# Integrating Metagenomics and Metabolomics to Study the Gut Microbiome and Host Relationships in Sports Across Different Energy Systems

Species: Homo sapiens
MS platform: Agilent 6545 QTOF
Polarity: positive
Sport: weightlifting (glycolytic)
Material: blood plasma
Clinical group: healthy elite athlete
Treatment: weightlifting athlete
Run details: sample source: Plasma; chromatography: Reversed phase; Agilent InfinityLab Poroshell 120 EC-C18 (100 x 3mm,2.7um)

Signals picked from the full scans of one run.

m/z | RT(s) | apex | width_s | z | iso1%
943.225 | 38 | 1.5e4 | 3 | - | -
689.090 | 38 | 1.1e4 | 3 | - | -
316.117 | 38 | 9.3e3 | 5 | - | -
229.154 | 39 | 1.9e4 | 4 | 1 | 12
645.126 | 39 | 1.4e4 | 4 | 1 | 24
169.035 | 39 | 1.4e4 | 3 | - | -
974.154 | 39 | 9.1e3 | 4 | 1 | 55
160.061 | 40 | 1.1e6 | 12 | 1 | 9
247.093 | 40 | 1.0e5 | 11 | 1 | 11
86.060 | 40 | 5.3e4 | 10 | 1 | 5
952.172 | 40 | 1.9e4 | 6 | 1 | 46
136.076 | 40 | 1.1e4 | 4 | 1 | 17
660.082 | 40 | 1.0e4 | 6 | 1 | 41
123.044 | 40 | 9.2e3 | 4 | - | -
132.066 | 41 | 6.3e5 | 11 | 1 | 7
293.098 | 41 | 5.6e5 | 10 | 1 | 13
114.055 | 41 | 2.5e5 | 11 | 1 | 7
102.055 | 41 | 3.3e4 | 14 | - | -
74.060 | 41 | 1.5e4 | 11 | 1 | 5
101.047 | 41 | 1.5e4 | 11 | - | -
676.053 | 41 | 8.5e3 | 6 | 1 | 29
623.135 | 41 | 8.4e3 | 8 | 1 | 25
930.190 | 42 | 4.6e4 | 8 | 1 | 40
638.100 | 42 | 2.8e4 | 8 | 1 | 36
56.050 | 42 | 1.3e4 | 11 | - | -
317.056 | 43 | 1.1e4 | 21 | - | -
187.071 | 43 | 9.6e3 | 13 | - | -
169.036 | 47 | 9.6e4 | 3 | 1 | 8
302.020 | 47 | 1.8e4 | 27 | 1 | 24
144.102 | 47 | 1.0e4 | 3 | - | -
204.123 | 48 | 6.1e4 | 3 | 1 | 8
346.010 | 48 | 2.6e4 | 5 | - | -
137.046 | 48 | 2.4e4 | 4 | - | -
141.041 | 48 | 1.6e4 | 3 | - | -
126.030 | 48 | 1.6e4 | 3 | - | -
347.016 | 49 | 1.1e4 | 18 | 1 | 21
136.076 | 50 | 1.9e5 | 4 | 1 | 8
123.044 | 50 | 1.3e5 | 4 | 1 | 8
119.049 | 50 | 8.1e4 | 4 | 1 | 10
165.055 | 50 | 3.0e4 | 4 | 1 | 14
77.039 | 50 | 2.6e4 | 4 | - | -
147.044 | 50 | 2.5e4 | 4 | 1 | 8
95.049 | 50 | 2.2e4 | 4 | 1 | 11
182.081 | 50 | 1.7e4 | 4 | 1 | 10
121.065 | 50 | 1.5e4 | 4 | - | -
107.049 | 50 | 1.3e4 | 4 | 1 | 9
118.065 | 50 | 9.8e3 | 4 | - | -
103.055 | 50 | 9.3e3 | 4 | - | -
109.065 | 50 | 8.7e3 | 4 | - | -
527.083 | 50 | 8.5e3 | 4 | 1 | 20
136.039 | 54 | 8.7e3 | 5 | - | -
153.066 | 55 | 1.6e4 | 4 | 1 | 10
477.104 | 57 | 8.7e3 | 6 | 1 | 22
229.155 | 58 | 3.0e4 | 7 | 1 | 8
218.139 | 60 | 1.2e4 | 7 | 1 | 13
120.081 | 83 | 7.1e5 | 6 | 1 | 10
103.054 | 83 | 3.0e5 | 5 | 1 | 8
77.039 | 83 | 7.0e4 | 5 | 1 | 7
95.049 | 83 | 1.1e4 | 6 | 1 | 7
118.065 | 83 | 9.4e3 | 7 | - | -
107.049 | 84 | 2.5e4 | 7 | 1 | 9
166.086 | 84 | 2.1e4 | 6 | 1 | 13
105.045 | 84 | 1.2e4 | 6 | 1 | 9
119.073 | 84 | 1.1e4 | 6 | - | -
102.047 | 84 | 8.6e3 | 5 | - | -
131.049 | 84 | 8.4e3 | 5 | - | -
126.091 | 118 | 9.3e3 | 7 | 1 | 13
78.997 | 120 | 1.2e4 | 394 | - | -
72.937 | 130 | 2.5e4 | 523 | - | -
188.071 | 148 | 4.8e5 | 5 | 1 | 12
146.060 | 148 | 2.5e5 | 6 | 1 | 10
118.065 | 148 | 1.8e5 | 6 | 1 | 10
144.081 | 148 | 1.7e5 | 5 | 1 | 10
143.073 | 148 | 7.4e4 | 5 | - | -
132.081 | 148 | 7.2e4 | 6 | 1 | 10
205.098 | 148 | 6.6e4 | 4 | 1 | 12
159.092 | 148 | 6.4e4 | 5 | 1 | 14
170.060 | 148 | 5.5e4 | 5 | 1 | 13
115.054 | 148 | 4.4e4 | 5 | 1 | 13
117.057 | 148 | 4.3e4 | 5 | - | -
142.065 | 148 | 4.2e4 | 5 | - | -
130.065 | 148 | 3.9e4 | 6 | 1 | 14
118.086 | 148 | 2.3e4 | 11 | 1 | 12
117.070 | 148 | 2.2e4 | 5 | - | -
160.076 | 148 | 1.5e4 | 6 | 1 | 11
188.071 | 178 | 5.3e4 | 5 | 1 | 14
146.060 | 178 | 2.0e4 | 4 | 1 | 10
118.065 | 178 | 1.2e4 | 5 | 1 | 15
144.081 | 178 | 1.2e4 | 5 | 1 | 13
195.088 | 190 | 1.6e4 | 4 | 1 | 8
138.066 | 190 | 1.0e4 | 4 | - | -
246.171 | 194 | 2.0e4 | 4 | 1 | 16
105.034 | 194 | 1.2e4 | 4 | - | -
585.375 | 194 | 1.2e4 | 10 | 1 | 33
77.039 | 194 | 9.1e3 | 4 | - | -
99.948 | 197 | 1.2e4 | 391 | - | -
130.050 | 199 | 2.3e4 | 5 | 1 | 7
121.051 | 227 | 1.6e4 | 584 | - | -
260.186 | 268 | 1.6e4 | 4 | - | -
453.344 | 270 | 9.0e3 | 5 | 1 | 44
304.212 | 276 | 2.2e4 | 4 | 1 | 18
566.428 | 281 | 8.7e3 | 4 | 1 | 30
239.091 | 284 | 4.1e4 | 4 | 1 | 14
193.086 | 284 | 2.5e4 | 4 | - | -
179.070 | 284 | 2.3e4 | 4 | 1 | 12
304.212 | 284 | 1.2e4 | 4 | - | -
98.984 | 320 | 3.1e4 | 12 | - | -
286.202 | 327 | 1.9e4 | 5 | 1 | 14
585.271 | 331 | 1.3e5 | 3 | 1 | 37
286.202 | 335 | 1.2e4 | 4 | - | -
310.202 | 378 | 1.3e4 | 4 | 1 | 18
363.217 | 379 | 5.0e4 | 4 | 1 | 24
288.217 | 381 | 9.4e4 | 4 | 1 | 17
332.244 | 381 | 1.4e4 | 3 | 1 | 24
332.244 | 387 | 9.1e3 | 4 | - | -
271.206 | 419 | 1.6e4 | 5 | 1 | 21
253.195 | 419 | 9.8e3 | 4 | 1 | 17
314.233 | 435 | 8.6e4 | 4 | 1 | 21
314.233 | 450 | 2.7e4 | 4 | 1 | 23
181.086 | 451 | 9.4e4 | 5 | 1 | 11
829.824 | 452 | 1.5e4 | 9 | 1 | 4
948.224 | 452 | 1.3e4 | 11 | - | -
948.082 | 452 | 1.1e4 | 10 | - | -
829.949 | 453 | 1.4e4 | 9 | - | -
829.573 | 453 | 1.2e4 | 10 | 2 | 97
947.937 | 453 | 1.1e4 | 9 | 1 | 17
737.623 | 453 | 1.0e4 | 9 | - | -
829.699 | 454 | 1.3e4 | 11 | 2 | 51
948.368 | 454 | 1.0e4 | 11 | - | -
737.511 | 454 | 8.9e3 | 11 | 3 | 102
585.272 | 455 | 4.6e5 | 4 | 1 | 34
412.285 | 461 | 2.2e4 | 4 | 1 | 32
430.296 | 461 | 1.7e4 | 4 | 1 | 26
466.316 | 461 | 1.6e4 | 4 | 1 | 27
448.307 | 461 | 1.0e4 | 4 | 1 | 24
464.283 | 465 | 1.2e4 | 4 | 1 | 32
328.249 | 468 | 1.3e4 | 7 | 1 | 25
316.249 | 472 | 2.2e5 | 4 | 1 | 21
257.175 | 472 | 1.4e4 | 4 | - | -
158.154 | 481 | 4.4e4 | 5 | 1 | 10
102.091 | 482 | 1.1e4 | 5 | - | -
512.335 | 491 | 1.1e4 | 9 | - | -
416.317 | 499 | 1.1e4 | 5 | 1 | 30
342.265 | 511 | 3.1e4 | 5 | 1 | 20
240.233 | 512 | 2.5e4 | 4 | 1 | 15
343.296 | 512 | 1.5e4 | 4 | 1 | 20
583.255 | 516 | 1.0e4 | 4 | - | -
1093.433 | 516 | 8.6e3 | 7 | - | -
288.290 | 517 | 7.8e4 | 5 | 1 | 20
1093.182 | 517 | 1.1e4 | 7 | - | -
1093.307 | 517 | 9.7e3 | 8 | - | -
1093.054 | 517 | 8.4e3 | 9 | 2 | 104
979.500 | 518 | 1.4e4 | 7 | 3 | 196
979.723 | 519 | 2.6e4 | 7 | - | -
980.058 | 519 | 2.0e4 | 8 | - | -
979.612 | 519 | 1.8e4 | 9 | 3 | 149
1086.180 | 520 | 5.5e4 | 8 | - | -
1086.055 | 520 | 4.8e4 | 8 | - | -
1086.556 | 520 | 2.6e4 | 8 | 1 | 6
1085.804 | 520 | 2.4e4 | 8 | 2 | 184
1086.681 | 520 | 1.9e4 | 9 | - | -
965.829 | 520 | 1.3e4 | 9 | - | -
633.256 | 520 | 9.3e3 | 4 | 1 | 40
1085.930 | 521 | 3.5e4 | 8 | 2 | 109
965.495 | 521 | 1.6e4 | 8 | - | -
965.384 | 521 | 1.1e4 | 9 | 3 | 142
288.290 | 522 | 1.6e5 | 4 | 1 | 18
1085.678 | 522 | 8.8e3 | 8 | - | -
1073.547 | 523 | 9.8e3 | 10 | - | -
342.264 | 524 | 1.5e4 | 4 | 1 | 28
149.024 | 528 | 8.2e4 | 5 | 1 | 12
121.029 | 528 | 1.1e4 | 5 | - | -
1086.933 | 528 | 8.4e3 | 15 | 2 | 148
1087.186 | 529 | 1.2e4 | 9 | 1 | 9
1087.313 | 529 | 1.1e4 | 10 | - | -
1087.060 | 529 | 9.0e3 | 9 | 2 | 84
1071.180 | 530 | 8.8e3 | 10 | - | -
456.332 | 531 | 8.7e3 | 3 | 1 | 25
414.301 | 533 | 4.4e4 | 5 | 1 | 28
432.311 | 533 | 1.9e4 | 5 | 1 | 35
342.265 | 533 | 1.5e4 | 4 | 1 | 21
288.291 | 535 | 8.2e5 | 5 | 1 | 21
106.086 | 535 | 1.7e4 | 5 | - | -
244.264 | 537 | 1.2e4 | 4 | 1 | 17
209.060 | 544 | 9.2e3 | 4 | 1 | 14
414.301 | 547 | 1.8e4 | 4 | 1 | 30
368.280 | 548 | 3.8e4 | 4 | 1 | 27
228.269 | 549 | 1.3e4 | 6 | 1 | 19
288.291 | 550 | 8.7e5 | 5 | 1 | 21
356.280 | 550 | 1.3e4 | 5 | 1 | 19
230.248 | 551 | 4.2e4 | 5 | 1 | 15
270.280 | 551 | 1.2e4 | 5 | 1 | 19
344.280 | 554 | 6.5e4 | 4 | 1 | 19
209.117 | 554 | 3.1e4 | 5 | 1 | 14
244.264 | 554 | 1.4e4 | 4 | 1 | 15
332.317 | 556 | 1.2e4 | 4 | 1 | 22
98.984 | 558 | 5.2e4 | 6 | - | -
368.280 | 563 | 8.9e3 | 4 | - | -
286.275 | 567 | 1.1e4 | 5 | 1 | 26
268.264 | 567 | 9.3e3 | 5 | - | -
